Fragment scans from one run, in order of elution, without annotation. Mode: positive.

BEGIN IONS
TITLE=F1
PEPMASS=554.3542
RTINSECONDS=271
217.018 100
344.350 43
554.353 16
435.346 16
396.398 10
360.323 7
394.301 7
376.303 6
303.305 6
337.277 5
END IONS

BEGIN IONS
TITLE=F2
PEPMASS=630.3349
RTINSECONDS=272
217.018 100
570.317 80
630.343 54
344.353 34
435.347 21
293.005 18
232.982 18
554.356 13
250.993 11
311.017 11
END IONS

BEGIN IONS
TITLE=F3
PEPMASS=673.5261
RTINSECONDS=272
570.321 100
217.018 41
630.338 38
311.016 28
269.005 24
673.529 16
250.996 16
344.352 12
184.073 12
293.007 11
END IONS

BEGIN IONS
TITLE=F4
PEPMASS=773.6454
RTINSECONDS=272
436.310 100
360.325 75
773.648 51
570.316 24
184.072 13
673.529 10
376.287 9
311.014 8
630.334 8
269.005 8
END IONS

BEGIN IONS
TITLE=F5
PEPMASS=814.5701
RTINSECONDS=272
814.563 100
799.569 46
184.073 30
436.310 21
781.563 20
773.563 17
773.650 12
360.326 9
570.324 7
796.566 4
END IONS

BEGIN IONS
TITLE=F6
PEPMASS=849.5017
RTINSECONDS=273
814.562 100
799.575 37
184.073 20
781.562 16
773.555 10
385.276 8
436.312 8
773.648 6
796.548 5
570.326 5
END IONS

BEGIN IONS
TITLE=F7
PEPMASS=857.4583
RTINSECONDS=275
857.470 100
337.276 79
385.276 67
503.189 33
836.547 31
819.526 29
801.512 12
473.200 8
455.189 7
647.510 6
END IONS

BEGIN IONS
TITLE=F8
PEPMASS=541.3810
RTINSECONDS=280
369.353 100
541.389 84
324.331 6
369.399 3
233.230 3
215.184 3
257.224 2
161.129 2
369.271 2
481.217 2
END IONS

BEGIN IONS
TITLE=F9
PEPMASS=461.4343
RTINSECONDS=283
461.431 100
384.320 69
59.063 43
159.066 29
419.356 21
383.319 11
160.068 10
267.058 7
195.036 7
443.356 6
END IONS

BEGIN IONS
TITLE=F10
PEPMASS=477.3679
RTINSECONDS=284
59.064 100
403.382 59
420.320 40
477.373 33
149.022 32
151.098 14
420.354 11
195.049 9
420.404 8
276.168 7
END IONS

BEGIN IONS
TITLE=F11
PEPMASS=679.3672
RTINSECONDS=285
679.366 100
621.313 59
509.185 25
621.045 19
445.027 15
59.064 12
565.251 11
603.030 11
223.051 6
335.178 6
END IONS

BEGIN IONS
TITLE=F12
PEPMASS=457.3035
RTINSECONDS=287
457.305 100
396.990 57
59.063 24
314.987 24
263.081 8
332.996 7
355.001 6
440.369 6
329.013 5
263.143 5
END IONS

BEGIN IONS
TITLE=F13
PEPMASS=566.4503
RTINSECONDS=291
372.059 100
566.457 61
427.360 59
371.055 55
195.036 32
196.040 16
329.010 12
330.013 10
165.091 8
312.004 5
END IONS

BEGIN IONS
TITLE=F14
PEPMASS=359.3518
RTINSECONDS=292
359.350 100
317.019 47
274.977 45
299.006 36
256.963 29
217.017 25
257.972 25
232.964 22
275.977 16
298.958 15
END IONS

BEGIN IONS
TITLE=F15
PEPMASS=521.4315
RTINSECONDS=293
521.435 100
59.063 37
359.355 25
294.278 11
359.205 11
264.271 11
359.249 10
195.035 10
317.023 7
461.292 7
END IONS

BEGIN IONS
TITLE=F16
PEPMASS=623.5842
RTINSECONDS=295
623.588 100
547.522 76
286.250 29
210.185 20
59.063 13
227.211 8
530.488 6
445.019 5
547.350 4
337.271 4
END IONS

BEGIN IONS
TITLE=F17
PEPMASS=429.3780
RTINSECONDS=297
371.054 100
387.294 66
409.337 55
429.377 51
195.036 50
165.089 27
409.397 16
205.120 12
293.217 11
329.017 11
END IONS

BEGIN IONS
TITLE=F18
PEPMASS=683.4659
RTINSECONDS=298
445.370 100
683.467 75
427.361 14
307.301 13
417.376 9
289.290 8
59.063 8
385.351 5
433.333 4
429.382 4
END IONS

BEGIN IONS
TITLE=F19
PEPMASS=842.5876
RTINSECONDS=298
842.594 100
683.465 35
184.073 18
445.369 14
824.578 8
417.375 2
702.476 2
307.299 1
427.356 1
289.292 1
END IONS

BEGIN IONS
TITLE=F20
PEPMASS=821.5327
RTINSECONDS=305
339.291 100
821.542 89
385.276 66
803.524 8
649.523 7
491.393 6
387.288 4
762.476 4
638.486 4
337.276 3
END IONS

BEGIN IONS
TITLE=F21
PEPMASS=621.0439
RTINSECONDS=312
608.467 100
575.507 17
184.074 13
590.460 8
621.039 6
337.273 5
603.032 4
427.013 3
445.023 3
END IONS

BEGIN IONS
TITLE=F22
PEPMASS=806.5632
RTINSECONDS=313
806.564 100
795.521 51
184.073 16
665.516 14
752.534 9
790.547 9
788.564 9
337.274 8
457.235 8
459.247 7
END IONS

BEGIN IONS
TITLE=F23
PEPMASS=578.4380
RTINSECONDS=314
578.437 100
369.353 24
59.063 22
161.131 1
229.197 1
287.277 1
259.242 1
175.150 1
243.210 1
203.180 1
END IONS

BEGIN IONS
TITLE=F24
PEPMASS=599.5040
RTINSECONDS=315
599.504 100
578.437 44
313.274 15
594.432 8
369.353 5
203.178 2
594.493 1
269.224 1
597.623 1
239.240 1
END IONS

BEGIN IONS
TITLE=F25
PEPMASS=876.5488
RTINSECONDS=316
828.558 100
701.563 43
599.507 24
184.073 12
828.480 6
810.600 6
859.536 4
816.498 2
769.489 2
END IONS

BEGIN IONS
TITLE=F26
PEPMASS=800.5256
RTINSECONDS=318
778.542 100
800.529 70
184.074 21
617.455 7
741.449 7
END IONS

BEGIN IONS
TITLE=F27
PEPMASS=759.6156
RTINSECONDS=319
723.544 100
664.471 31
540.478 25
184.073 13
701.561 10
716.526 4
END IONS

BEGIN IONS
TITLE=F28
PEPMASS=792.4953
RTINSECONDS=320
776.526 100
776.576 57
717.452 15
593.456 14
575.507 7
184.073 6
760.578 3
760.526 3
733.421 3
385.273 2
END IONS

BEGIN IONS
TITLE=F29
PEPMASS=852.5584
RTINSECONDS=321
804.557 100
852.549 71
184.073 16
575.506 12
776.525 7
792.492 6
776.578 4
834.616 2
END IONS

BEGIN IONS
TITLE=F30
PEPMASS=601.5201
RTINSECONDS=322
601.520 100
489.404 48
366.374 32
340.359 7
349.347 6
431.355 4
428.367 3
331.334 2
265.257 2
263.235 1
END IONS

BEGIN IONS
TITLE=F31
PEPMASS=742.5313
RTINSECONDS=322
625.522 100
742.540 81
184.073 27
601.522 16
339.290 8
195.036 5
625.387 4
489.410 2
END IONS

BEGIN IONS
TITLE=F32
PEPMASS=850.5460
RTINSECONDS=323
850.540 100
754.542 60
812.560 45
627.529 22
742.538 19
667.472 12
791.465 11
618.185 9
625.521 9
812.213 9
END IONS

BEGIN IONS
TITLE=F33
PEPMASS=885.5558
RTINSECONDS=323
850.538 100
625.523 39
754.539 19
791.467 17
667.475 16
885.548 9
812.539 8
627.529 6
742.547 5
812.596 5
END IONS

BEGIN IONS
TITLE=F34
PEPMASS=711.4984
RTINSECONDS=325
704.525 100
184.073 30
711.498 11
701.560 10
END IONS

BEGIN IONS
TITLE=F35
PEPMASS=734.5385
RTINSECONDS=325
704.524 100
726.506 73
711.499 17
701.564 15
667.430 15
184.072 11
543.450 8
616.190 5
711.568 4
585.496 4
END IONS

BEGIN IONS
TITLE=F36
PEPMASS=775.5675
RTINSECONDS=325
775.568 100
704.522 63
726.506 40
184.073 28
734.570 15
711.497 13
616.179 8
701.560 7
667.436 7
575.500 3
END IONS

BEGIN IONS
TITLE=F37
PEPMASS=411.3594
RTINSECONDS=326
217.018 100
411.365 14
387.290 7
END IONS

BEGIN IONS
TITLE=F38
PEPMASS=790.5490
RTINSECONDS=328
778.542 100
790.544 33
601.521 32
184.074 25
773.536 4
520.339 2
END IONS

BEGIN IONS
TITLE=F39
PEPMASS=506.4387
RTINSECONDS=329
445.368 100
59.065 36
307.303 23
427.359 17
430.378 16
428.360 15
448.398 11
165.089 10
203.128 9
289.290 8
END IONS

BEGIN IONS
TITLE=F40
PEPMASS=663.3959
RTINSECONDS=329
445.371 100
217.018 67
663.387 34
506.417 31
430.380 27
448.398 25
165.090 21
500.326 14
428.375 13
427.370 13
END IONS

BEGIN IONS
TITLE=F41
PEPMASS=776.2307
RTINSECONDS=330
766.543 100
184.074 18
776.240 5
593.461 2
717.446 2
692.536 2
END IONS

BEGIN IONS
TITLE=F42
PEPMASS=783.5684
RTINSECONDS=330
780.558 100
184.074 54
783.570 50
185.077 3
END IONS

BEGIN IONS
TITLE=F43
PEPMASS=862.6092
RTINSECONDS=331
804.558 100
651.534 33
826.539 33
836.549 30
862.609 22
778.541 19
184.074 15
807.571 8
643.474 7
767.464 6
END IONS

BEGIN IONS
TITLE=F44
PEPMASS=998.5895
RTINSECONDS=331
804.557 100
184.074 15
826.539 14
651.538 12
862.610 11
836.552 10
998.592 6
778.544 6
643.473 3
862.499 3
END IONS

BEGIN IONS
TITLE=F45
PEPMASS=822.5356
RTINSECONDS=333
637.521 100
822.534 82
601.522 14
773.552 5
730.542 5
END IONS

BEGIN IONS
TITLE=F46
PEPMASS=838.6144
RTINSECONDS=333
780.557 100
838.605 34
637.523 17
184.073 15
822.534 13
653.545 6
END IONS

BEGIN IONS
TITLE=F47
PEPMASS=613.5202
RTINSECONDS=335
613.520 100
601.520 79
327.290 11
END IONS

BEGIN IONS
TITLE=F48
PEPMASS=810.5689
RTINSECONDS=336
810.557 100
625.521 66
616.178 42
613.521 13
184.073 6
341.305 2
627.497 2
601.520 2
557.162 2
752.519 2
END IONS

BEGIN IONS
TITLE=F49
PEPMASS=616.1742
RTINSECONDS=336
383.333 100
616.179 93
177.128 13
557.169 8
229.163 7
365.323 7
149.096 5
185.137 4
299.271 4
207.212 4
END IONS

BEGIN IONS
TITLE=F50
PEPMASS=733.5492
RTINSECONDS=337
733.550 100
719.570 51
184.074 25
185.076 8
186.077 6
728.526 5
616.180 2
599.499 2
731.231 1
END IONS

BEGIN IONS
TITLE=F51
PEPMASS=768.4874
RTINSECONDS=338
762.511 100
621.491 96
184.074 88
754.541 55
758.568 50
768.488 7
709.423 5
577.518 5
704.520 5
766.133 4
END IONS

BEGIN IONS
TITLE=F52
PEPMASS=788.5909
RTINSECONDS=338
730.541 100
768.558 33
788.595 24
184.074 19
647.504 4
762.515 4
621.492 3
754.542 2
END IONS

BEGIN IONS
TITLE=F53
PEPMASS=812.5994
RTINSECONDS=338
792.558 100
754.542 56
184.074 44
730.541 35
627.536 18
788.595 5
339.293 5
671.505 4
768.556 4
385.278 3
END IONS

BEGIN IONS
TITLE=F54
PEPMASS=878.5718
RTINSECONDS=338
830.575 100
184.073 24
812.560 12
754.541 5
792.553 4
END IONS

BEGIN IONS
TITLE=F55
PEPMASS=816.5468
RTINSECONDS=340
804.559 100
184.074 41
758.565 25
757.560 3
621.479 3
745.473 2
END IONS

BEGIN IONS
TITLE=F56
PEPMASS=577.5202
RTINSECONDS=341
577.522 100
429.373 18
489.397 18
177.089 4
289.218 2
575.678 2
411.372 2
401.378 2
373.312 2
165.092 2
END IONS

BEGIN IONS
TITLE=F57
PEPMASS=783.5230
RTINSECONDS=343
184.074 100
730.543 50
185.077 25
186.078 17
781.090 4
END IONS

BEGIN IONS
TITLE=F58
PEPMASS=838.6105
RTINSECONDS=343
780.557 100
783.568 15
184.074 15
838.610 15
653.546 2
END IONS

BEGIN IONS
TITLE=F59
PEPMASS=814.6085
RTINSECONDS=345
756.559 100
814.610 19
184.074 13
778.541 12
595.472 2
719.466 2
END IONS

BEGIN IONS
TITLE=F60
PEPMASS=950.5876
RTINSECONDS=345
756.558 100
651.538 62
950.588 26
836.545 12
184.074 12
END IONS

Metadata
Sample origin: Rattus norvegicus
Preparation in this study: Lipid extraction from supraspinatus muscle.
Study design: Rats received bilateral rotator cuff tears of the supraspinatus muscle. Muscle lipidomes were profiled at 0, 10, 30 and 60 days after surgery to follow changes over time.
Sample: material: supraspinatus muscle; setting: right shoulder; time: 10 days after surgery; health: rotator cuff tear
Data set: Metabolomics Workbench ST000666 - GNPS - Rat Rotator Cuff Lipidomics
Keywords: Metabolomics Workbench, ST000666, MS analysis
